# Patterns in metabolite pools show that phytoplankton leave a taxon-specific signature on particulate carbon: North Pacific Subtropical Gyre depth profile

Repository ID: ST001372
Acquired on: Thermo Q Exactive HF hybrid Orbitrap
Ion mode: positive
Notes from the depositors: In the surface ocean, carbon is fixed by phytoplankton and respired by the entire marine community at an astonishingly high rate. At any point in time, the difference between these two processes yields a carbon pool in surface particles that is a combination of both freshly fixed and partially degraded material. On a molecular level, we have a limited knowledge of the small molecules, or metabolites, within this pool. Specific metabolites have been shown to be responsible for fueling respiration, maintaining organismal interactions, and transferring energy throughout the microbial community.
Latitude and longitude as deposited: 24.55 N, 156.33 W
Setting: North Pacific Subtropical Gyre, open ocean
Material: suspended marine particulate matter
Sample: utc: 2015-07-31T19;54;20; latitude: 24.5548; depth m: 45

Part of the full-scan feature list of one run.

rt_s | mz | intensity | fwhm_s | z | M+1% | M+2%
62 | 175.079 | 1.9e5 | 2 | - | - | -
62 | 174.527 | 1.2e5 | 14 | - | - | -
62 | 158.118 | 1.1e5 | 2 | - | - | -
62 | 185.041 | 7.8e4 | 13 | - | - | -
62 | 136.087 | 5.6e4 | 2 | - | - | -
62 | 100.113 | 3.6e5 | 3 | - | - | -
62 | 104.031 | 1.1e5 | 15 | - | - | -
62 | 222.116 | 1.1e5 | 3 | - | - | -
62 | 291.070 | 4.2e5 | 2 | - | - | -
62 | 174.998 | 6.8e4 | 1 | - | - | -
63 | 269.088 | 2.1e5 | 2 | - | - | -
63 | 180.575 | 1.6e5 | 6 | - | - | -
63 | 269.102 | 1.3e5 | 2 | - | - | -
63 | 290.086 | 8.9e4 | 2 | - | - | -
63 | 137.065 | 8.0e4 | 3 | - | - | -
63 | 142.939 | 4.9e5 | 50 | - | - | -
63 | 202.997 | 2.3e5 | 42 | - | - | -
63 | 187.144 | 1.5e5 | 3 | - | - | -
63 | 180.062 | 1.3e5 | 44 | - | - | -
63 | 209.102 | 1.1e5 | 2 | - | - | -
63 | 211.004 | 9.9e4 | 17 | - | - | -
63 | 183.124 | 7.9e4 | 7 | - | - | -
63 | 279.901 | 7.4e4 | 6 | - | - | -
63 | 338.960 | 7.1e4 | 9 | - | - | -
63 | 188.564 | 6.7e4 | 8 | - | - | -
63 | 143.049 | 5.9e5 | 19 | - | - | -
63 | 261.145 | 4.0e5 | 3 | - | - | -
63 | 153.041 | 2.9e5 | 2 | - | - | -
63 | 194.041 | 1.4e5 | 50 | - | - | -
63 | 163.019 | 1.1e5 | 14 | - | - | -
63 | 354.089 | 9.7e4 | 13 | - | - | -
63 | 219.892 | 7.9e4 | 14 | - | - | -
63 | 168.113 | 6.8e4 | 9 | - | - | -
63 | 248.051 | 6.6e4 | 4 | - | - | -
63 | 157.046 | 6.6e4 | 26 | - | - | -
64 | 111.040 | 5.6e5 | 5 | - | - | -
64 | 208.040 | 3.7e5 | 13 | - | - | -
64 | 251.940 | 3.4e5 | 15 | - | - | -
64 | 198.965 | 2.5e5 | 14 | - | - | -
64 | 229.958 | 2.5e5 | 16 | - | - | -
64 | 200.963 | 2.0e5 | 12 | - | - | -
64 | 316.978 | 1.5e5 | 14 | - | - | -
64 | 257.985 | 1.1e5 | 13 | - | - | -
64 | 102.533 | 8.0e4 | 6 | - | - | -
64 | 185.154 | 6.7e4 | 25 | - | - | -
64 | 252.837 | 5.8e4 | 3 | - | - | -
64 | 420.728 | 5.7e4 | 2 | - | - | -
64 | 137.552 | 4.8e5 | 2 | - | - | -
64 | 263.098 | 3.0e5 | 2 | - | - | -
64 | 193.063 | 2.1e5 | 12 | - | - | -
64 | 118.055 | 1.8e5 | 2 | - | - | -
64 | 279.075 | 1.8e5 | 2 | - | - | -
64 | 193.066 | 1.2e5 | 13 | - | - | -
64 | 130.064 | 1.2e5 | 1 | - | - | -
64 | 110.049 | 1.1e5 | 2 | - | - | -
64 | 130.562 | 1.1e5 | 1 | - | - | -
64 | 233.872 | 1.1e5 | 14 | - | - | -
64 | 95.546 | 1.1e5 | 14 | - | - | -
64 | 117.039 | 9.2e4 | 1 | - | - | -
64 | 170.041 | 9.1e4 | 13 | - | - | -
64 | 270.869 | 8.8e4 | 12 | - | - | -
64 | 281.948 | 8.8e4 | 13 | - | - | -
64 | 663.445 | 8.4e4 | 2 | - | - | -
64 | 208.994 | 8.2e4 | 14 | - | - | -
64 | 142.010 | 7.5e4 | 10 | - | - | -
64 | 264.047 | 7.4e4 | 22 | - | - | -
64 | 229.072 | 7.1e4 | 4 | - | - | -
64 | 228.233 | 6.8e4 | 6 | - | - | -
64 | 348.807 | 6.2e4 | 3 | - | - | -
64 | 212.150 | 5.9e5 | 2 | - | - | -
64 | 133.086 | 5.7e5 | 2 | - | - | -
64 | 233.100 | 5.5e5 | 2 | - | - | -
64 | 177.112 | 4.4e5 | 2 | - | - | -
64 | 238.165 | 3.3e5 | 2 | - | - | -
64 | 168.052 | 2.8e5 | 2 | - | - | -
64 | 261.095 | 2.5e5 | 2 | - | - | -
64 | 201.131 | 2.4e5 | 2 | - | - | -
64 | 256.116 | 2.3e5 | 2 | - | - | -
64 | 126.044 | 1.8e5 | 2 | - | - | -
64 | 236.149 | 1.3e5 | 2 | - | - | -
64 | 301.140 | 1.2e5 | 2 | - | - | -
64 | 186.028 | 1.1e5 | 11 | - | - | -
64 | 272.171 | 9.6e4 | 2 | - | - | -
64 | 126.006 | 9.3e4 | 11 | - | - | -
64 | 129.988 | 9.2e4 | 22 | - | - | -
64 | 185.031 | 9.2e4 | 11 | - | - | -
64 | 288.106 | 8.1e4 | 2 | - | - | -
64 | 149.941 | 8.0e4 | 94 | - | - | -
64 | 190.848 | 7.0e4 | 11 | - | - | -
64 | 260.161 | 6.6e4 | 6 | - | - | -
64 | 279.159 | 6.5e4 | 171 | - | - | -
64 | 101.053 | 6.3e4 | 3 | - | - | -
64 | 248.807 | 6.1e4 | 9 | - | - | -
65 | 201.074 | 4.0e5 | 3 | - | - | -
65 | 159.028 | 2.7e5 | 2 | - | - | -
65 | 275.853 | 1.7e5 | 15 | - | - | -
65 | 284.171 | 1.6e5 | 2 | - | - | -
65 | 184.047 | 1.5e5 | 2 | - | - | -
65 | 244.024 | 1.5e5 | 13 | - | - | -
65 | 170.047 | 1.4e5 | 13 | - | - | -
65 | 170.027 | 1.4e5 | 184 | - | - | -
65 | 133.983 | 1.3e5 | 34 | - | - | -
65 | 222.636 | 1.1e5 | 4 | - | - | -
65 | 221.008 | 9.5e4 | 6 | - | - | -
65 | 237.920 | 7.1e4 | 4 | - | - | -
65 | 468.659 | 5.3e4 | 3 | - | - | -
65 | 181.072 | 2.1e5 | 19 | - | - | -
65 | 118.069 | 8.8e4 | 10 | - | - | -
65 | 129.979 | 7.5e4 | 24 | - | - | -
65 | 160.023 | 7.5e4 | 162 | - | - | -
65 | 175.913 | 6.2e4 | 2 | - | - | -
65 | 156.113 | 5.9e4 | 3 | - | - | -
65 | 127.051 | 5.0e5 | 3 | - | - | -
65 | 180.575 | 1.7e5 | 3 | - | - | -
65 | 199.170 | 1.3e5 | 137 | - | - | -
65 | 236.052 | 1.2e5 | 2 | - | - | -
65 | 225.072 | 1.0e5 | 2 | - | - | -
65 | 159.560 | 9.7e4 | 16 | - | - | -
65 | 290.867 | 6.8e4 | 5 | - | - | -
66 | 277.126 | 2.0e5 | 3 | - | - | -
66 | 171.993 | 1.5e5 | 5 | - | - | -
66 | 120.066 | 1.1e5 | 7 | - | - | -
66 | 166.046 | 1.1e5 | 42 | - | - | -
66 | 165.068 | 4.7e5 | 7 | - | - | -
66 | 185.100 | 3.7e5 | 2 | - | - | -
66 | 165.070 | 1.8e5 | 7 | - | - | -
66 | 289.084 | 1.5e5 | 2 | - | - | -
66 | 259.116 | 7.6e4 | 3 | - | - | -
66 | 225.087 | 6.0e4 | 2 | - | - | -
66 | 214.116 | 5.7e4 | 5 | - | - | -
66 | 152.057 | 5.0e5 | 3 | - | - | -
66 | 306.081 | 2.5e5 | 2 | - | - | -
66 | 294.181 | 9.8e4 | 3 | - | - | -
66 | 111.117 | 6.6e4 | 41 | - | - | -
66 | 162.002 | 5.5e4 | 8 | - | - | -
66 | 154.134 | 5.3e4 | 7 | - | - | -
66 | 196.046 | 4.7e4 | 1 | - | - | -
66 | 175.097 | 4.2e5 | 1 | - | - | -
66 | 99.045 | 3.9e5 | 1 | - | - | -
66 | 113.024 | 3.9e5 | 1 | - | - | -
66 | 111.045 | 3.6e5 | 1 | - | - | -
66 | 171.085 | 3.0e5 | 1 | - | - | -
66 | 186.039 | 2.8e5 | 2 | - | - | -
66 | 156.014 | 2.6e5 | 1 | - | - | -
66 | 197.041 | 2.5e5 | 1 | - | - | -
66 | 107.071 | 2.2e5 | 24 | - | - | -
66 | 109.029 | 1.9e5 | 2 | - | - | -
66 | 115.039 | 1.6e5 | 1 | - | - | -
66 | 230.085 | 1.6e5 | 24 | - | - | -
66 | 203.077 | 1.6e5 | 4 | - | - | -
66 | 131.071 | 1.4e5 | 2 | - | - | -
66 | 129.091 | 7.0e4 | 40 | - | - | -
66 | 138.055 | 7.0e4 | 8 | - | - | -
66 | 118.123 | 6.8e4 | 9 | - | - | -
66 | 161.096 | 6.0e4 | 38 | - | - | -
66 | 162.008 | 5.7e4 | 7 | - | - | -
67 | 112.051 | 1.3e5 | 3 | - | - | -
67 | 233.150 | 6.4e4 | 4 | - | - | -
67 | 144.048 | 1.0e5 | 2 | - | - | -
67 | 128.131 | 5.1e5 | 3 | - | - | -
67 | 180.575 | 1.4e5 | 34 | - | - | -
67 | 224.128 | 5.5e4 | 2 | - | - | -
67 | 298.880 | 4.8e4 | 5 | - | - | -
68 | 123.055 | 2.1e5 | 2 | - | - | -
68 | 173.130 | 1.3e5 | 2 | - | - | -
68 | 101.097 | 5.5e4 | 22 | - | - | -
68 | 150.028 | 5.3e4 | 9 | - | - | -
68 | 140.021 | 4.4e4 | 5 | - | - | -
68 | 103.055 | 3.8e5 | 2 | - | - | -
68 | 127.051 | 1.8e5 | 8 | - | - | -
68 | 210.051 | 7.9e4 | 2 | - | - | -
68 | 149.060 | 6.9e4 | 6 | - | - | -
68 | 131.049 | 5.8e4 | 2 | - | - | -
68 | 182.081 | 4.9e4 | 2 | - | - | -
68 | 187.144 | 6.9e4 | 2 | - | - | -
68 | 107.050 | 6.6e4 | 2 | - | - | -
68 | 114.498 | 5.2e4 | 8 | - | - | -
69 | 206.139 | 6.7e4 | 2 | - | - | -
69 | 125.083 | 3.9e4 | 4 | - | - | -
69 | 247.116 | 2.0e5 | 2 | - | - | -
69 | 189.124 | 4.8e4 | 2 | - | - | -
70 | 162.078 | 3.4e5 | 2 | - | - | -
70 | 228.105 | 5.8e4 | 13 | - | - | -
70 | 156.991 | 4.0e4 | 2 | - | - | -
70 | 285.145 | 2.2e5 | 5 | - | - | -
70 | 166.062 | 1.5e5 | 3 | - | - | -
70 | 200.165 | 4.5e4 | 1 | - | - | -
70 | 98.097 | 3.9e4 | 3 | - | - | -
70 | 210.062 | 9.1e4 | 3 | - | - | -
70 | 269.064 | 6.4e4 | 10 | - | - | -
70 | 188.165 | 6.1e4 | 1 | - | - | -
70 | 194.929 | 4.1e4 | 4 | - | - | -
70 | 96.056 | 4.0e4 | 7 | - | - | -
71 | 100.040 | 3.3e5 | 144 | - | - | -
71 | 123.056 | 2.3e5 | 9 | - | - | -
71 | 305.121 | 1.0e5 | 2 | - | - | -
72 | 371.102 | 4.5e4 | 8 | - | - | -
72 | 165.051 | 4.0e4 | 10 | - | - | -
72 | 182.068 | 5.4e5 | 3 | - | - | -
72 | 187.094 | 1.1e5 | 2 | - | - | -
72 | 294.145 | 5.8e4 | 2 | - | - | -
72 | 178.059 | 4.2e4 | 7 | - | - | -
72 | 180.052 | 1.3e5 | 2 | - | - | -
72 | 239.103 | 5.5e4 | 3 | - | - | -
72 | 100.064 | 4.9e4 | 9 | - | - | -
73 | 198.063 | 1.2e5 | 3 | - | - | -
73 | 181.060 | 6.9e4 | 2 | - | - | -
73 | 160.097 | 3.9e4 | 4 | - | - | -
73 | 119.061 | 3.2e5 | 6 | - | - | -
73 | 322.188 | 1.1e5 | 3 | - | - | -
73 | 142.997 | 4.8e4 | 13 | - | - | -
73 | 181.097 | 4.6e4 | 2 | - | - | -
73 | 157.084 | 5.1e5 | 3 | - | - | -
73 | 275.075 | 9.3e4 | 2 | - | - | -
73 | 118.972 | 4.5e4 | 12 | - | - | -
74 | 179.093 | 5.2e5 | 147 | - | - | -
74 | 137.046 | 3.9e5 | 3 | - | - | -
74 | 135.102 | 8.8e4 | 3 | - | - | -
74 | 153.128 | 4.0e4 | 6 | - | - | -
74 | 169.564 | 4.0e4 | 2 | - | - | -
74 | 201.074 | 2.5e5 | 2 | - | - | -
74 | 216.096 | 1.7e5 | 32 | - | - | -
74 | 214.064 | 6.4e4 | 30 | - | - | -
74 | 235.100 | 6.2e4 | 1 | - | - | -
74 | 134.081 | 5.0e4 | 68 | - | - | -
74 | 213.078 | 4.1e4 | 6 | - | - | -
74 | 199.057 | 3.9e4 | 4 | - | - | -
75 | 223.058 | 8.7e4 | 3 | - | - | -
75 | 359.229 | 4.7e4 | 3 | - | - | -
76 | 296.606 | 2.3e5 | 3 | - | - | -
76 | 223.118 | 9.4e4 | 5 | - | - | -
76 | 201.147 | 5.8e4 | 2 | - | - | -
77 | 268.176 | 9.3e4 | 3 | - | - | -
77 | 122.569 | 6.3e4 | 3 | - | - | -
77 | 253.119 | 6.3e4 | 3 | - | - | -
77 | 111.061 | 6.2e4 | 3 | - | - | -
77 | 226.093 | 5.5e4 | 2 | - | - | -
77 | 183.037 | 5.1e4 | 21 | - | - | -
77 | 169.086 | 4.4e4 | 5 | - | - | -
77 | 152.017 | 4.7e4 | 16 | - | - | -
77 | 99.081 | 1.1e5 | 10 | - | - | -
78 | 123.117 | 4.7e4 | 15 | - | - | -
78 | 163.098 | 4.6e4 | 6 | - | - | -
78 | 277.850 | 4.2e4 | 2 | - | - | -
78 | 180.990 | 3.9e4 | 3 | - | - | -
78 | 174.149 | 2.1e5 | 2 | - | - | -
78 | 169.564 | 5.4e4 | 5 | - | - | -
78 | 161.056 | 4.0e4 | 6 | - | - | -
79 | 284.207 | 5.6e5 | 2 | 1 | 15 | -
79 | 275.110 | 3.3e5 | 3 | - | - | -
79 | 183.100 | 1.1e5 | 3 | - | - | -
79 | 277.105 | 1.1e5 | 2 | - | - | -
79 | 222.637 | 5.8e4 | 40 | - | - | -
79 | 283.130 | 5.3e4 | 2 | - | - | -
79 | 218.108 | 4.8e4 | 2 | - | - | -
79 | 186.897 | 4.3e4 | 5 | - | - | -
79 | 340.794 | 4.2e4 | 4 | - | - | -
79 | 119.046 | 4.0e4 | 6 | - | - | -
79 | 256.176 | 1.2e5 | 2 | - | - | -
79 | 214.115 | 6.6e4 | 29 | - | - | -
79 | 101.053 | 4.9e4 | 5 | - | - | -
79 | 290.086 | 1.2e5 | 2 | - | - | -
79 | 131.071 | 4.3e4 | 3 | - | - | -
80 | 268.104 | 3.0e5 | 3 | - | - | -
80 | 305.121 | 2.3e5 | 5 | - | - | -
80 | 287.110 | 1.2e5 | 4 | - | - | -
80 | 201.110 | 1.0e5 | 2 | - | - | -
80 | 229.155 | 5.4e4 | 3 | - | - | -
80 | 223.108 | 5.4e4 | 2 | - | - | -
80 | 267.918 | 4.2e4 | 14 | - | - | -
80 | 123.056 | 6.4e5 | 1 | - | - | -
80 | 111.045 | 6.3e5 | 1 | - | - | -
80 | 113.024 | 4.0e5 | 1 | - | - | -
80 | 99.045 | 2.7e5 | 4 | - | - | -
80 | 130.087 | 2.4e5 | 1 | - | - | -
80 | 110.061 | 2.3e5 | 1 | - | - | -
80 | 96.045 | 2.2e5 | 1 | - | - | -
80 | 124.034 | 1.9e5 | 2 | - | - | -
80 | 129.055 | 1.8e5 | 1 | - | - | -
80 | 143.107 | 1.7e5 | 5 | - | - | -
80 | 124.040 | 1.6e5 | 2 | - | - | -
80 | 125.096 | 1.1e5 | 15 | - | - | -
80 | 125.060 | 8.4e4 | 21 | - | - | -
80 | 112.040 | 7.2e4 | 2 | - | - | -
80 | 118.123 | 7.1e4 | 4 | - | - | -
80 | 246.055 | 7.0e4 | 3 | - | - | -
80 | 162.008 | 6.9e4 | 11 | - | - | -
80 | 138.055 | 6.0e4 | 4 | - | - | -
80 | 167.549 | 5.6e4 | 10 | - | - | -
80 | 107.086 | 5.4e4 | 76 | - | - | -
80 | 181.123 | 4.9e4 | 6 | - | - | -
80 | 97.029 | 4.5e4 | 4 | - | - | -
80 | 145.050 | 4.3e4 | 5 | - | - | -
80 | 144.066 | 4.2e4 | 2 | - | - | -
80 | 201.147 | 6.8e4 | 2 | - | - | -
80 | 231.120 | 5.0e4 | 2 | - | - | -
81 | 311.124 | 8.6e4 | 4 | - | - | -
81 | 174.527 | 6.2e4 | 17 | - | - | -
81 | 232.155 | 7.7e4 | 5 | - | - | -
81 | 321.152 | 6.8e4 | 6 | - | - | -
81 | 242.858 | 4.0e4 | 8 | - | - | -
81 | 116.017 | 5.0e5 | 3 | - | - | -
81 | 163.019 | 5.3e4 | 4 | - | - | -
81 | 150.028 | 4.8e4 | 7 | - | - | -
82 | 94.546 | 5.2e5 | 45 | - | - | -
82 | 123.049 | 5.2e4 | 11 | - | - | -
82 | 323.039 | 5.2e4 | 2 | - | - | -
82 | 320.026 | 4.9e4 | 4 | - | - | -
82 | 96.922 | 4.3e4 | 3 | - | - | -
82 | 277.850 | 4.1e4 | 4 | - | - | -
82 | 127.051 | 4.2e5 | 4 | - | - | -
82 | 193.014 | 1.2e5 | 5 | - | - | -
82 | 311.073 | 1.1e5 | 2 | - | - | -
82 | 315.047 | 9.7e4 | 5 | - | - | -
82 | 208.134 | 8.4e4 | 4 | - | - | -
82 | 204.160 | 7.5e4 | 2 | - | - | -
82 | 265.080 | 6.4e4 | 1 | - | - | -
82 | 114.498 | 4.0e4 | 3 | - | - | -
83 | 174.064 | 1.2e5 | 3 | - | - | -
83 | 237.124 | 6.5e4 | 4 | - | - | -
83 | 223.058 | 5.8e4 | 2 | - | - | -
83 | 173.129 | 5.4e4 | 2 | - | - | -
83 | 147.053 | 5.2e4 | 2 | - | - | -
83 | 288.142 | 4.3e5 | 2 | 1 | 10 | -
83 | 266.160 | 2.2e5 | 2 | - | - | -
83 | 178.073 | 1.2e5 | 2 | - | - | -
83 | 279.084 | 9.9e4 | 3 | - | - | -
83 | 210.082 | 5.2e4 | 2 | - | - | -
83 | 269.064 | 5.1e4 | 3 | - | - | -
83 | 165.051 | 4.6e4 | 4 | - | - | -
84 | 289.126 | 2.0e5 | 3 | - | - | -
84 | 118.069 | 7.0e4 | 19 | - | - | -
84 | 169.109 | 4.0e4 | 4 | - | - | -
84 | 94.547 | 3.6e5 | 29 | - | - | -
84 | 528.355 | 4.7e4 | 11 | - | - | -
84 | 112.040 | 4.2e4 | 3 | - | - | -
84 | 141.085 | 4.1e4 | 7 | - | - | -
84 | 162.002 | 5.4e4 | 13 | - | - | -
84 | 150.052 | 4.6e4 | 17 | - | - | -
85 | 91.028 | 4.3e4 | 6 | - | - | -
85 | 263.051 | 4.0e4 | 14 | - | - | -
85 | 185.031 | 3.9e4 | 6 | - | - | -
86 | 239.176 | 7.8e4 | 2 | - | - | -
86 | 146.962 | 4.4e4 | 3 | - | - | -
86 | 312.783 | 4.2e4 | 3 | - | - | -
86 | 195.994 | 3.9e4 | 5 | - | - | -
87 | 113.024 | 3.1e5 | 1 | - | - | -
87 | 105.004 | 2.4e5 | 1 | - | - | -
87 | 120.981 | 1.9e5 | 2 | - | - | -
87 | 171.085 | 1.5e5 | 3 | - | - | -
87 | 155.993 | 5.2e4 | 12 | - | - | -
87 | 173.092 | 4.4e4 | 9 | - | - | -
87 | 144.138 | 6.5e4 | 6 | - | - | -
87 | 466.739 | 4.4e4 | 3 | - | - | -
87 | 138.028 | 4.2e4 | 12 | - | - | -
88 | 123.055 | 5.1e5 | 1 | - | - | -
88 | 99.045 | 4.7e5 | 1 | - | - | -
88 | 129.055 | 4.2e5 | 1 | - | - | -
88 | 141.047 | 3.7e5 | 2 | - | - | -
88 | 115.039 | 3.0e5 | 2 | - | - | -
88 | 126.055 | 2.6e5 | 2 | - | - | -
88 | 145.050 | 2.3e5 | 2 | - | - | -
88 | 170.081 | 8.8e4 | 3 | - | - | -
88 | 233.872 | 4.2e4 | 9 | - | - | -
88 | 241.216 | 4.1e4 | 5 | - | - | -
88 | 246.037 | 1.1e5 | 2 | - | - | -
88 | 230.060 | 6.6e4 | 3 | - | - | -
90 | 115.076 | 2.2e5 | 2 | - | - | -
90 | 151.075 | 3.9e4 | 4 | - | - | -
90 | 253.119 | 2.0e5 | 4 | - | - | -
90 | 248.132 | 5.6e4 | 4 | - | - | -
90 | 114.498 | 4.3e4 | 3 | - | - | -
90 | 393.291 | 3.9e4 | 15 | - | - | -
90 | 123.056 | 4.9e5 | 3 | - | - | -
90 | 229.155 | 6.7e4 | 8 | - | - | -
90 | 138.055 | 4.8e4 | 5 | - | - | -
90 | 139.123 | 3.9e4 | 2 | - | - | -
91 | 110.522 | 8.1e4 | 29 | - | - | -
91 | 231.120 | 4.5e4 | 2 | - | - | -
91 | 169.109 | 4.5e4 | 9 | - | - | -
91 | 201.110 | 5.6e5 | 2 | 1 | 8 | -
91 | 127.050 | 1.6e5 | 2 | - | - | -
91 | 180.096 | 4.6e4 | 122 | - | - | -
91 | 120.081 | 4.5e4 | 6 | - | - | -
92 | 181.128 | 4.9e4 | 2 | - | - | -
92 | 224.186 | 4.4e4 | 2 | - | - | -
92 | 283.087 | 8.2e4 | 2 | - | - | -
92 | 180.136 | 5.2e4 | 3 | - | - | -
92 | 223.108 | 1.3e5 | 5 | - | - | -
93 | 100.064 | 5.1e4 | 121 | - | - | -
93 | 196.083 | 4.2e5 | 2 | - | - | -
93 | 280.130 | 5.2e4 | 4 | - | - | -
94 | 194.068 | 1.3e5 | 3 | - | - | -
94 | 185.079 | 5.6e4 | 2 | - | - | -
94 | 303.105 | 2.1e5 | 6 | - | - | -
94 | 123.055 | 1.7e5 | 1 | - | - | -
94 | 231.171 | 1.7e5 | 5 | - | - | -
94 | 102.533 | 6.4e4 | 18 | - | - | -
94 | 207.029 | 4.7e4 | 4 | - | - | -
94 | 294.179 | 4.4e4 | 2 | - | - | -
